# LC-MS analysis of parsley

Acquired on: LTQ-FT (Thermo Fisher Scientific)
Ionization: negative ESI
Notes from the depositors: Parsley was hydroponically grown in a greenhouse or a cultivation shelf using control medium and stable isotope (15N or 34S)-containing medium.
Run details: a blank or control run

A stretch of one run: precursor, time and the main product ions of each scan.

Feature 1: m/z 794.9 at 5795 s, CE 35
731.0:999
734.1:50
748.4:550
776.4:82

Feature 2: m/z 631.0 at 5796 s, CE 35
251.5:89
254.4:90
281.1:162
293.3:84
319.0:108
381.0:297
393.5:112
416.4:87
471.3:114
488.4:105
532.2:96
571.5:215
576.6:185
584.1:206
585.2:197
587.3:404
594.3:102
595.2:99
611.4:207
612.3:136
613.0:999
614.1:210

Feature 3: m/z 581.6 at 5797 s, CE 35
281.0:115
331.1:154
381.3:104
437.3:95
446.7:93
451.3:151
465.4:108
477.5:214
479.6:133
481.2:95
507.6:160
519.6:160
521.6:355
522.6:104
523.6:91
535.9:406
537.2:451
545.6:211
547.6:151
561.1:129
563.4:999
564.8:106

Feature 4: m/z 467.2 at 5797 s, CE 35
405.4:48
423.5:44
449.3:999
450.2:240
451.3:50

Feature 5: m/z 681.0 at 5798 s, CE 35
251.4:230
271.4:226
279.4:195
280.3:184
331.0:340
369.2:188
381.1:170
430.9:384
445.3:375
619.0:212
620.4:421
621.5:419
625.6:177
634.3:437
636.4:360
641.2:264
644.3:381
650.6:275
655.2:251
661.1:641
662.5:999
663.5:656

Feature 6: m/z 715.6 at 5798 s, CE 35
461.4:375
699.6:999

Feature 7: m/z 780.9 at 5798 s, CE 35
281.0:143
325.4:91
430.9:93
453.5:157
464.6:169
478.1:126
550.8:112
568.6:119
609.2:132
610.5:103
654.1:87
659.8:87
667.8:100
675.5:110
717.2:160
719.5:152
720.6:124
722.4:115
735.2:178
736.3:533
762.5:999
763.5:583

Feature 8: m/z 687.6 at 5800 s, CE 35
641.7:999
669.5:65

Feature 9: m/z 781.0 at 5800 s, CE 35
330.9:108
419.0:53
431.1:56
488.9:52
495.3:48
519.4:76
523.5:83
538.3:79
581.0:107
693.5:49
708.6:130
709.5:41
734.4:71
735.4:102
737.4:70
741.0:44
743.5:97
744.4:58
762.6:999
763.7:134

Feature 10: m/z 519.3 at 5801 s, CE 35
265.1:150
465.2:57
475.4:449
476.3:118
501.4:999
502.4:490
503.4:426
504.4:191

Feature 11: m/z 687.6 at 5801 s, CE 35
435.5:46
486.1:54
624.7:43
626.2:43
627.6:129
642.6:999
644.3:48
645.0:48
670.4:72
671.3:60

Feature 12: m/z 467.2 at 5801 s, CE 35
405.5:41
423.4:58
449.3:999
450.3:249
